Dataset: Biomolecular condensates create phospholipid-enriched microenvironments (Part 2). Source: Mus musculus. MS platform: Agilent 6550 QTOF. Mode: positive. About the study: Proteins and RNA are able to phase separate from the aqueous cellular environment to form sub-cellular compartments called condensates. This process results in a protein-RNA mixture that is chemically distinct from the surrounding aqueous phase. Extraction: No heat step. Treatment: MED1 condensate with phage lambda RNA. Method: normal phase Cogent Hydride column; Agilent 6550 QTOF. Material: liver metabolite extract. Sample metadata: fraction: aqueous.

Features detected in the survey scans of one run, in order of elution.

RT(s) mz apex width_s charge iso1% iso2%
1181 206.1 1.3e4 9 - - -
1182 236.1 1.1e4 11 - - -
1186 922.0 1.3e4 60 - - -
1200 222.1 1.5e4 93 - - -
1209 368.1 1.3e4 6 - - -
1231 249.1 1.4e4 104 - - -
1243 371.1 2.1e4 176 - - -
1244 222.1 1.5e4 17 - - -
1246 350.2 1.4e4 9 - - -
1256 222.1 1.4e4 6 - - -
1276 321.1 2.9e4 274 - - -
1316 317.1 2.8e4 9 - - -
1327 317.1 2.3e4 39 - - -
1347 249.1 1.9e4 99 - - -
1349 296.1 1.8e4 27 - - -
1349 317.9 9.1e3 5 - - -
1354 306.1 9.9e3 34 - - -
1354 60.1 8.9e3 48 - - -
1361 129.1 1.2e4 105 - - -
1362 121.1 7.9e3 30 - - -
1363 279.0 8.1e3 13 - - -
1364 371.0 6.7e3 22 - - -
1367 518.9 1.1e4 102 - - -
1368 317.1 9.3e3 56 - - -
1370 187.1 6.3e3 23 - - -
1371 371.1 4.8e3 10 - - -
1372 279.0 9.6e3 7 - - -
1372 319.9 7.3e3 25 - - -
1373 225.1 9.0e3 45 - - -
1375 310.1 8.5e3 19 - - -
1375 461.0 5.0e3 8 - - -
1376 392.0 1.3e4 110 - - -
1377 362.9 7.0e3 33 - - -
1377 721.9 5.6e3 12 - - -
1378 143.1 7.7e3 34 - - -
1380 517.9 5.8e3 18 - - -
1381 317.9 1.0e4 66 - - -
1381 515.9 9.3e3 66 - - -
1382 279.0 1.1e4 14 - - -
1383 241.0 1.1e4 86 - - -
1384 333.0 1.1e4 77 - - -
1384 275.0 9.2e3 45 - - -
1384 558.0 5.8e3 21 - - -
1386 177.1 3.2e4 130 - - -
1387 117.1 5.6e3 20 - - -
1388 383.3 1.1e4 113 - - -
1389 261.0 6.0e3 20 - - -
1390 617.9 1.6e4 178 - - -
1394 342.0 1.8e4 153 - - -
1396 417.0 7.7e3 35 - - -
1397 512.9 1.9e4 195 - - -
1397 291.1 7.3e3 30 - - -
1398 289.0 1.4e4 119 - - -
1399 339.0 8.7e3 45 - - -
1401 367.2 1.5e4 53 - - -
1402 184.1 1.4e4 166 - - -
1402 119.1 1.4e4 163 - - -
1404 514.9 1.3e4 153 - - -
1404 303.0 1.1e4 103 - - -
1407 418.0 1.5e4 152 - - -
1413 340.0 1.6e4 162 - - -
1414 249.1 2.9e4 52 - - -
1416 616.9 1.1e4 118 - - -
1417 225.1 9.8e3 12 - - -
1417 539.9 8.8e3 66 - - -
1421 327.0 2.0e4 160 - - -
1423 217.1 9.7e3 63 - - -
1424 249.1 2.7e4 6 - - -
1424 372.0 1.6e4 150 - - -
1424 528.0 1.1e4 88 - - -
1424 317.1 8.8e3 20 - - -
1430 306.1 1.5e4 128 - - -
1433 461.4 9.1e3 81 - - -
1435 330.1 3.2e4 63 - - -
1435 436.0 2.3e4 236 - - -
1436 229.0 1.1e4 57 - - -
1437 359.0 1.1e4 101 - - -
1440 217.1 1.1e4 14 - - -
1443 330.1 3.2e4 10 - - -
1443 357.0 2.2e4 216 - - -
1444 279.0 1.5e4 113 - - -
1445 435.0 1.2e4 135 - - -
1446 222.1 1.9e4 322 - - -
1446 215.0 1.5e4 109 - - -
1447 250.0 2.9e4 140 - - -
1450 330.1 3.2e4 4 - - -
1450 225.1 1.1e4 34 - - -
1452 310.1 1.9e4 179 - - -
1455 317.1 8.8e3 7 - - -
1459 262.0 1.5e4 156 - - -
1459 317.1 1.1e4 6 - - -
1460 383.3 9.6e3 14 - - -
1460 461.4 9.6e3 13 - - -
1466 317.1 1.3e4 7 - - -
1467 359.0 1.0e4 7 - - -
1474 280.0 2.6e4 198 - - -
1475 317.1 1.5e4 9 - - -
1506 296.1 2.2e4 124 - - -
1525 247.1 2.4e4 140 - - -
1535 367.2 1.1e4 8 - - -
1543 241.0 1.1e4 11 - - -
1553 367.2 1.1e4 47 - - -
1572 189.1 9.7e3 25 - - -
1573 163.1 1.0e4 27 - - -
1573 225.1 9.1e3 19 - - -
1574 177.1 8.1e3 20 - - -
1582 133.1 9.1e3 19 - - -
1583 239.1 6.9e3 10 - - -
1585 173.1 7.6e3 14 - - -
1585 149.1 7.2e3 8 - - -
1587 111.1 2.9e4 152 - - -
1587 638.1 6.4e3 10 - - -
1588 337.1 1.5e4 13 - - -
1588 629.2 1.4e4 9 - - -
1589 117.1 3.3e4 5 - - -
1589 176.1 3.0e4 65 - - -
1589 462.1 1.7e4 8 - - -
1589 129.1 7.2e3 10 - - -
1589 187.1 3.8e3 4 - - -
1589 213.2 3.7e3 5 - - -
1589 297.3 3.5e3 4 - - -
1589 301.2 3.3e3 6 - - -
1590 645.1 1.5e4 5 - - -
1590 119.1 1.3e4 55 - - -
1590 153.1 6.9e3 6 - - -
1590 269.2 4.4e3 5 - - -
1591 149.1 1.3e4 10 - - -
1591 667.1 7.1e3 5 - - -
1591 375.0 4.7e3 4 - - -
1591 411.0 2.9e3 11 - - -
1592 353.0 3.1e4 7 - - -
1592 173.1 7.2e3 7 - - -
1593 391.0 1.3e4 6 - - -
1593 355.0 3.0e3 16 - - -
1594 226.2 1.1e4 10 - - -
1594 139.1 1.1e4 7 - - -
1594 217.1 5.9e3 14 - - -
1595 143.1 2.2e4 10 1 12 -
1595 129.1 1.7e4 9 - - -
1595 209.1 1.4e4 5 - - -
1595 212.2 1.2e4 5 - - -
1595 255.2 1.2e4 8 - - -
1595 97.0 7.7e3 4 - - -
1595 428.9 7.4e3 12 - - -
1595 466.9 6.1e3 7 - - -
1596 284.1 3.0e4 3 - - -
1596 223.0 2.6e4 5 - - -
1596 218.9 2.5e4 5 1 14 -
1596 316.9 2.3e4 5 - - -
1596 303.1 2.0e4 3 - - -
1596 130.1 1.7e4 9 - - -
1596 266.2 1.7e4 5 - - -
1596 582.9 1.4e4 5 - - -
1596 124.1 1.3e4 4 - - -
1596 227.1 1.2e4 4 - - -
1596 185.1 1.1e4 5 - - -
1596 130.2 1.1e4 5 - - -
1596 150.1 9.3e3 4 - - -
1596 262.1 6.9e3 3 - - -
1596 207.1 5.8e3 7 - - -
1596 189.2 5.2e3 5 - - -
1596 564.9 4.1e3 5 - - -
1596 151.1 4.0e3 6 - - -
1596 256.2 3.8e3 11 - - -
1596 441.3 3.1e3 13 - - -
1596 144.1 3.0e3 8 - - -
1596 120.0 2.3e3 7 - - -
1597 580.9 3.0e4 5 - - -
1597 238.1 2.9e4 3 - - -
1597 678.8 2.7e4 4 - - -
1597 432.9 2.6e4 6 - - -
1597 242.3 2.1e4 6 - - -
1597 236.0 1.9e4 7 - - -
1597 192.1 1.9e4 4 - - -
1597 41.0 1.9e4 5 - - -
1597 776.8 1.9e4 4 - - -
1597 125.1 1.8e4 7 - - -
1597 193.1 1.8e4 4 - - -
1597 116.1 1.8e4 3 - - -
1597 116.1 1.7e4 3 - - -
1597 446.9 1.6e4 5 - - -
1597 137.9 1.6e4 5 - - -
1597 233.1 1.5e4 4 - - -
1597 278.2 1.5e4 5 1 29 -
1597 680.8 1.5e4 4 - - -
1597 484.9 1.4e4 5 - - -
1597 128.1 1.4e4 11 - - -
1597 383.0 1.2e4 11 - - -
1597 97.1 1.2e4 5 - - -
1597 414.9 1.2e4 4 - - -
1597 161.1 1.1e4 4 - - -
1597 206.1 1.1e4 6 - - -
1597 167.1 1.1e4 5 - - -
1597 222.1 1.0e4 3 - - -
1597 162.1 1.0e4 4 - - -
1597 122.1 9.9e3 16 - - -
1597 119.1 9.9e3 6 - - -
1597 99.1 9.6e3 7 - - -
1597 421.0 9.2e3 5 - - -
1597 120.9 8.9e3 7 - - -
1597 136.1 8.8e3 5 - - -
1597 221.2 8.7e3 3 - - -
1597 234.2 8.6e3 5 - - -
1597 108.1 8.2e3 5 - - -
1597 94.1 8.1e3 4 - - -
1597 102.1 8.0e3 9 - - -
1597 227.1 7.2e3 7 - - -
1597 169.1 6.6e3 7 - - -
1597 122.1 6.5e3 15 - - -
1597 218.2 5.7e3 4 - - -
1597 220.1 5.6e3 5 - - -
1597 164.1 5.6e3 7 - - -
1597 214.2 5.5e3 7 - - -
1597 205.1 5.3e3 7 - - -
1597 252.2 5.3e3 5 - - -
1597 421.9 5.1e3 15 - - -
1597 196.1 4.8e3 8 - - -
1597 101.1 4.7e3 13 - - -
1597 182.1 4.6e3 6 - - -
1597 85.0 4.6e3 7 - - -
1597 138.1 4.2e3 8 - - -
1597 84.1 4.2e3 13 - - -
1597 358.2 3.6e3 6 - - -
1597 219.1 3.6e3 8 - - -
1597 141.0 3.5e3 14 - - -
1597 225.1 2.8e3 9 - - -
1598 124.1 3.2e4 4 - - -
1598 115.1 3.0e4 5 - - -
1598 88.1 2.1e4 5 - - -
1598 110.1 2.0e4 5 - - -
1598 128.1 1.9e4 5 - - -
1598 116.1 1.8e4 5 - - -
1598 142.1 1.6e4 6 - - -
1598 100.1 1.5e4 5 - - -
1598 126.1 1.3e4 8 - - -
1598 123.1 1.2e4 5 - - -
1598 109.1 1.1e4 8 - - -
1598 188.2 1.1e4 4 - - -
1598 168.1 9.9e3 5 - - -
1598 130.1 9.5e3 16 - - -
1598 95.0 6.4e3 5 - - -
1598 194.1 6.2e3 4 - - -
1598 181.1 5.7e3 4 - - -
1598 182.2 5.3e3 5 - - -
1598 208.9 5.0e3 11 - - -
1598 114.1 4.3e3 7 - - -
1598 142.1 3.8e3 9 - - -
1598 292.2 3.7e3 6 - - -
1598 196.2 3.1e3 7 - - -
1599 246.2 1.8e4 9 - - -
1599 189.2 1.3e4 6 1 21 -
1599 850.9 1.1e4 11 1 26 -
1599 154.1 1.1e4 6 - - -
1599 812.9 7.9e3 12 1 34 -
1599 164.1 7.6e3 10 - - -
1599 852.9 7.6e3 11 - - -
1599 203.2 7.2e3 7 - - -
1599 814.9 4.1e3 12 - - -
1599 283.2 2.2e3 7 - - -
1600 320.2 1.0e4 6 - - -
1600 133.1 6.4e3 16 - - -
1600 197.2 3.4e3 6 - - -
1600 101.0 3.1e3 5 - - -
1600 205.2 3.1e3 7 - - -
1600 243.2 2.5e3 5 - - -
1601 357.3 4.3e3 7 - - -
1601 834.9 4.0e3 11 - - -
1601 299.2 3.2e3 6 - - -
1601 381.2 2.6e3 6 - - -
1601 357.2 2.2e3 5 - - -
1602 737.0 1.8e4 11 1 31 -
1602 383.3 1.6e4 19 1 26 22
1602 775.0 1.4e4 10 1 31 -
1602 88.1 1.2e4 8 - - -
1602 739.0 6.0e3 12 - - -
1602 315.2 4.5e3 11 - - -
1602 327.3 3.2e3 4 - - -
1602 796.9 3.1e3 5 - - -
1602 299.3 2.6e3 6 - - -
1602 1105.0 2.5e3 4 - - -
1602 315.3 2.2e3 4 - - -
1603 153.1 9.9e3 7 - - -
1603 777.0 6.2e3 11 - - -
1603 401.2 3.9e3 6 - - -
1603 259.2 3.3e3 5 - - -
1603 371.2 3.3e3 7 - - -
1603 397.3 2.6e3 4 - - -
1603 230.1 2.6e3 9 - - -
1603 245.2 2.4e3 5 - - -
1603 761.0 2.3e3 4 - - -
1603 297.2 2.2e3 5 - - -
1603 314.3 2.2e3 4 - - -
1604 461.4 1.1e4 31 - - -
1604 180.1 8.5e3 6 - - -
1604 259.1 6.6e3 7 - - -
1604 191.1 4.9e3 11 - - -
1604 277.1 4.9e3 16 - - -
1604 287.2 4.2e3 18 - - -
1604 1067.1 3.8e3 7 - - -
1604 231.1 3.7e3 6 - - -
1604 343.3 3.4e3 8 - - -
1604 355.3 3.3e3 6 - - -
1604 235.1 3.1e3 7 - - -
1604 188.1 2.9e3 9 - - -
1604 229.1 2.8e3 8 - - -
1604 341.3 2.4e3 5 - - -
1604 329.3 2.4e3 5 - - -
1605 699.1 2.7e4 13 1 21 27
1605 247.1 1.4e4 10 - - -
1605 384.0 1.1e4 22 - - -
1605 192.1 9.9e3 12 - - -
1605 721.0 7.3e3 9 - - -
1605 759.0 6.6e3 8 - - -
1605 349.0 5.3e3 8 - - -
1605 421.3 5.3e3 8 - - -
1605 187.1 4.6e3 7 - - -
1605 342.0 2.9e3 8 - - -
1605 245.1 2.9e3 8 - - -
1605 119.1 1.8e4 35 - - -
1605 449.3 1.5e4 19 1 30 -
1605 462.1 1.4e4 5 - - -
1605 1029.1 8.5e3 9 1 41 -
1605 103.1 6.4e3 12 - - -
1606 350.2 2.3e4 7 - - -
1606 269.2 7.4e3 10 - - -
1606 369.2 6.2e3 6 - - -
1606 215.2 5.0e3 8 - - -
1606 359.1 4.9e3 6 - - -
1607 683.1 1.3e4 14 - - -
1607 199.2 7.8e3 5 - - -
1607 1013.1 5.4e3 6 - - -
1608 991.1 1.4e4 15 1 42 -
1608 663.1 1.4e4 16 - - -
1608 285.2 6.8e3 8 - - -
1610 975.2 1.1e4 12 - - -
1611 662.1 1.7e4 24 - - -
1614 121.1 1.0e4 20 - - -
1618 227.2 1.2e4 23 - - -
1625 225.1 1.4e4 30 - - -
1628 241.2 1.3e4 27 - - -
1629 306.1 1.3e4 12 - - -
1634 204.1 1.4e4 30 - - -
1636 222.1 2.4e4 92 - - -
1636 420.3 1.5e4 43 - - -
1639 968.1 1.7e4 50 - - -
1639 325.2 1.5e4 38 - - -
1642 190.1 1.6e4 45 - - -
1644 317.1 3.0e4 81 - - -
1652 239.1 1.9e4 50 - - -
1658 317.1 1.7e4 62 - - -
1666 149.0 1.8e4 60 - - -
1676 149.0 1.8e4 9 - - -
1680 638.1 1.8e4 14 - - -
